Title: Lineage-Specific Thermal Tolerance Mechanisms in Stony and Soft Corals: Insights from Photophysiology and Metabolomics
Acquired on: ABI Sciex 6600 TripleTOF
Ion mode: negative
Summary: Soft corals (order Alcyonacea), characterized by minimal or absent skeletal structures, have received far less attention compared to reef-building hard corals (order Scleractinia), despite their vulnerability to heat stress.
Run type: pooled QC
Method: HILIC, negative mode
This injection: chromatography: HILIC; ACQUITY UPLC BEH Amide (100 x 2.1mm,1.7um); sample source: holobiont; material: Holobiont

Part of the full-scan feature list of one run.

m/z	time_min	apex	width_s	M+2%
572.710	5.47	1.0e4	7	-
474.735	5.47	1.0e4	8	-
116.959	5.47	9.4e3	13	-
570.721	5.47	8.5e3	6	-
298.999	5.47	5.6e3	8	-
512.681	5.47	5.0e3	8	-
977.473	5.47	5.0e3	5	14
612.647	5.47	4.6e3	7	-
430.735	5.47	4.4e3	8	-
710.621	5.47	4.3e3	8	-
610.658	5.47	3.9e3	8	-
354.963	5.47	3.0e3	7	-
514.681	5.47	3.0e3	8	-
476.727	5.47	3.0e3	8	-
626.686	5.47	2.9e3	7	-
810.583	5.47	2.8e3	5	-
808.598	5.47	2.6e3	7	-
750.562	5.47	2.6e3	7	-
832.643	5.47	2.6e3	5	-
848.535	5.47	2.5e3	7	-
650.594	5.47	2.3e3	7	-
374.770	5.48	1.3e4	8	-
198.904	5.48	7.8e3	11	-
376.769	5.48	5.6e3	8	-
245.041	5.48	4.4e3	3	-
270.148	5.48	4.0e3	5	-
528.711	5.48	3.9e3	7	-
712.606	5.48	2.9e3	8	-
154.914	5.49	5.0e3	12	-
256.937	5.49	4.3e3	13	-
783.128	5.52	3.4e3	4	-
320.831	5.52	2.5e3	15	-
647.198	5.53	3.6e4	4	8
685.153	5.53	1.8e4	4	13
237.059	5.53	6.1e3	4	-
625.131	5.53	4.6e3	4	-
745.172	5.53	3.9e3	4	-
293.111	5.53	3.0e3	5	-
650.172	5.55	1.3e4	4	6
895.519	5.55	2.7e3	4	-
763.258	5.55	2.5e3	3	-
316.122	5.56	2.2e3	4	-
265.054	5.57	6.7e3	4	-
159.013	5.57	6.3e3	30	-
175.023	5.57	2.6e3	4	-
485.305	5.59	6.7e3	3	-
135.029	5.59	5.7e3	27	-
544.269	5.59	3.6e3	3	-
179.055	5.59	3.1e3	7	-
209.031	5.59	3.1e3	4	-
251.042	5.59	2.6e3	4	-
396.124	5.59	2.5e3	10	-
499.319	5.59	2.2e3	4	-
153.066	5.60	8.2e3	4	-
539.327	5.60	4.6e3	4	-
515.315	5.62	3.6e4	5	5
168.017	5.62	6.5e3	4	-
718.246	5.62	6.1e3	4	-
114.935	5.62	4.2e3	91	-
322.089	5.62	3.9e3	4	-
299.085	5.63	2.2e4	4	12
283.111	5.63	1.9e4	3	-
88.040	5.63	1.8e4	4	-
130.061	5.63	1.6e4	5	-
483.189	5.63	5.8e3	5	-
212.052	5.63	4.9e3	3	-
241.086	5.63	2.6e3	3	-
239.075	5.63	2.5e3	9	-
257.065	5.63	2.2e3	3	-
397.008	5.64	4.1e3	3	-
227.102	5.64	3.0e3	4	-
667.405	5.64	2.9e3	4	-
404.175	5.64	2.8e3	4	-
600.366	5.64	2.7e3	9	-
415.117	5.64	2.4e3	5	-
556.340	5.65	7.1e3	4	-
472.241	5.65	3.1e3	6	-
165.018	5.66	2.0e4	4	-
121.029	5.66	1.4e4	4	-
374.166	5.66	2.3e3	4	-
232.045	5.67	2.7e4	3	-
259.128	5.67	2.3e4	4	-
142.087	5.67	3.1e3	4	-
241.118	5.67	2.8e3	4	-
214.035	5.67	2.6e3	3	-
473.234	5.67	2.2e3	4	-
61.988	5.69	1.3e4	20	-
76.970	5.69	7.9e3	65	-
265.146	5.69	7.7e3	22	-
339.901	5.69	2.9e3	23	-
374.117	5.69	2.8e3	2	-
444.278	5.69	2.3e3	6	-
372.186	5.70	7.2e3	4	-
227.048	5.70	6.1e3	3	-
414.268	5.70	5.3e3	5	-
245.058	5.70	4.8e3	3	-
285.027	5.70	3.5e3	11	-
152.035	5.70	3.3e3	10	-
179.052	5.70	3.0e3	5	-
316.148	5.70	2.1e3	7	-
